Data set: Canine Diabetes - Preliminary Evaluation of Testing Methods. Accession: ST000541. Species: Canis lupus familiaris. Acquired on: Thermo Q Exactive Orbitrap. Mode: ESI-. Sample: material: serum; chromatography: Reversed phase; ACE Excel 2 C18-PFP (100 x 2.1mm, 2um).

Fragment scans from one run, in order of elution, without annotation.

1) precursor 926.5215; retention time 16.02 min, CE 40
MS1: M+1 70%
abundant (>50%): [116.929]
low abundance (<10%): [92.081, 99.926]

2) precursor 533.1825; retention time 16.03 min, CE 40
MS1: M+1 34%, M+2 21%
abundant (>50%): [66.913, 76.079, 90.994, 92.085, 309.357, 506.131]

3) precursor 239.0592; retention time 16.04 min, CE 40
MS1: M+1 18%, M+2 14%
abundant (>50%): [223.029]
less abundant (10-50%): [74.990, 91.022, 93.001]
low abundance (<10%): [82.112, 96.960, 101.997, 115.922, 149.010, 206.997]

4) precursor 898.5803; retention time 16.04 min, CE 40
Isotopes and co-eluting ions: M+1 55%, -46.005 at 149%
abundant (>50%): [116.929]
less abundant (10-50%): [112.986]
low abundance (<10%): [99.926, 141.004, 865.209]

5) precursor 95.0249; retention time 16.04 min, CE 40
abundant (>50%): [79.957, 95.025]
less abundant (10-50%): [68.014, 92.085]

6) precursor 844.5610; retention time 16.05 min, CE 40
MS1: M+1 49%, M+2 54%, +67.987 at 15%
abundant (>50%): [92.087, 283.265, 303.232]
less abundant (10-50%): [69.989, 78.958, 92.081, 163.991, 220.788, 399.483, 635.742, 719.676, 794.569]

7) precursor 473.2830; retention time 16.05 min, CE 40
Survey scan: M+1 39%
abundant (>50%): [473.283]
less abundant (10-50%): [92.081, 205.160, 457.255]
low abundance (<10%): [92.087, 189.127, 195.901, 343.315]

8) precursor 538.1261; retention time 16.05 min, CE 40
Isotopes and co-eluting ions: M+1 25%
abundant (>50%): [92.083, 99.926, 118.925, 186.058, 309.807, 384.992, 476.212, 489.079]
less abundant (10-50%): [227.043, 279.308]

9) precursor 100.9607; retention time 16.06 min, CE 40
abundant (>50%): [100.961]
low abundance (<10%): [83.930]

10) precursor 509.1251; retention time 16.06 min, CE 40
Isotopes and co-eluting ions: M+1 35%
abundant (>50%): [88.103, 92.082, 99.925, 123.116, 194.906]

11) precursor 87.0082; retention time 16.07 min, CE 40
abundant (>50%): [87.008]
less abundant (10-50%): [62.868]

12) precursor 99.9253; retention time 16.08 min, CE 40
abundant (>50%): [99.926]
low abundance (<10%): [63.978, 83.930, 97.931]

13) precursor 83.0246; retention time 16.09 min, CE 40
abundant (>50%): [83.025]
low abundance (<10%): [68.001]

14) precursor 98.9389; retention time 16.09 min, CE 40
abundant (>50%): [97.931, 98.939]
less abundant (10-50%): [98.907]
low abundance (<10%): [99.009, 99.019]

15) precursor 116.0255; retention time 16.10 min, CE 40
abundant (>50%): [99.926]

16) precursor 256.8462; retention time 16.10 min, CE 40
abundant (>50%): [116.929]
low abundance (<10%): [99.926]

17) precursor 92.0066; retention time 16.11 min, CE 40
abundant (>50%): [65.014]

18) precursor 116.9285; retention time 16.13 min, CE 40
abundant (>50%): [116.929]
less abundant (10-50%): [99.926]
low abundance (<10%): [92.084]

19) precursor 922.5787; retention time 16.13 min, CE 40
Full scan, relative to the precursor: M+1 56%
abundant (>50%): [112.986]
less abundant (10-50%): [116.929]
low abundance (<10%): [342.210, 405.381, 715.137]

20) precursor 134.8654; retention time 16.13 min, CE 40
abundant (>50%): [134.866]
less abundant (10-50%): [99.926]

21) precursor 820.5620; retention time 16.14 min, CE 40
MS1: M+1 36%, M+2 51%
abundant (>50%): [279.234]
less abundant (10-50%): [76.930, 78.959, 92.084, 116.929, 173.206, 201.879, 228.911, 264.160, 283.265, 324.034, 356.245, 356.849, 603.500, 628.580]

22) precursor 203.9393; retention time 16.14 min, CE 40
abundant (>50%): [106.041]
less abundant (10-50%): [203.941]
low abundance (<10%): [92.082, 114.855, 124.941]

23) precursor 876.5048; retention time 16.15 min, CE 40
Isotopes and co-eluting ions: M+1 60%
abundant (>50%): [116.929]
less abundant (10-50%): [92.081, 92.087]
low abundance (<10%): [175.056, 276.116, 503.253, 593.214, 763.537]

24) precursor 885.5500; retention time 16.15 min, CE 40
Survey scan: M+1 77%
abundant (>50%): [63.962, 78.959, 483.373, 605.533, 628.628, 638.608, 885.554]

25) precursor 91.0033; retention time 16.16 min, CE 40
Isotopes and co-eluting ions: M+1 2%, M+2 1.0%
abundant (>50%): [65.014, 69.026]

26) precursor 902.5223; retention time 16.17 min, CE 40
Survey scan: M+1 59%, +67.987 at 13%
abundant (>50%): [116.929]
low abundance (<10%): [99.926]

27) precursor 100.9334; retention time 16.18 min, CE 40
abundant (>50%): [100.933]
low abundance (<10%): [83.931]

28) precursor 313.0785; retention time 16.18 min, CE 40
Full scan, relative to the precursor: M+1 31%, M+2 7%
abundant (>50%): [91.022]
less abundant (10-50%): [74.990, 93.001]
low abundance (<10%): [304.893]

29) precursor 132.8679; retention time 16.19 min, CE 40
abundant (>50%): [132.868]
low abundance (<10%): [65.014, 106.041]

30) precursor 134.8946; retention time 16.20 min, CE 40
abundant (>50%): [134.895]
low abundance (<10%): [99.926]

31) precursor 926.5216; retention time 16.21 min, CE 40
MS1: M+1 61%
abundant (>50%): [116.929]
low abundance (<10%): [99.926]

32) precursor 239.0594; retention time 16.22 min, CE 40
abundant (>50%): [223.029]
less abundant (10-50%): [74.990, 91.022, 93.001, 149.010]
low abundance (<10%): [56.017, 92.084, 115.921, 116.929, 136.919, 138.960, 187.148, 206.999, 233.237, 236.885]

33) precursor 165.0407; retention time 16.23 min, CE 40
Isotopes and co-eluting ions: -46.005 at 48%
abundant (>50%): [149.010]
less abundant (10-50%): [66.009, 92.082]
low abundance (<10%): [65.898, 74.990, 93.001, 98.062, 133.824, 165.041]

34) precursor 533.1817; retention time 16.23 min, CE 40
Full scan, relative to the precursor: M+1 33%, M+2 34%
abundant (>50%): [52.765, 52.768, 103.352, 149.331]

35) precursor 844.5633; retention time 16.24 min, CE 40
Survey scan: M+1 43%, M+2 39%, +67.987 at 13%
abundant (>50%): [92.084]
less abundant (10-50%): [78.959, 283.265, 303.232, 794.568]
low abundance (<10%): [59.089, 83.904, 152.108, 158.859, 431.284, 696.171, 771.768, 790.968]

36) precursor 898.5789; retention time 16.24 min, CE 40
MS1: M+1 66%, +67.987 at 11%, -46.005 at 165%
abundant (>50%): [116.929]
less abundant (10-50%): [112.986]
low abundance (<10%): [99.925, 279.232, 403.285, 653.303, 765.539]

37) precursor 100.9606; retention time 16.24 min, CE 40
abundant (>50%): [100.961]
low abundance (<10%): [83.930]

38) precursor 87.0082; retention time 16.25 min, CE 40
abundant (>50%): [87.008]
less abundant (10-50%): [68.757]

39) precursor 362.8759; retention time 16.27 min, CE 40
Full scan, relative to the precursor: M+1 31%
abundant (>50%): [68.208, 78.481, 89.652, 92.085, 93.400, 99.925, 111.435, 114.295, 116.929, 134.186]

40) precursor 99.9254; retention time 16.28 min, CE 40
abundant (>50%): [99.926]
low abundance (<10%): [97.931]
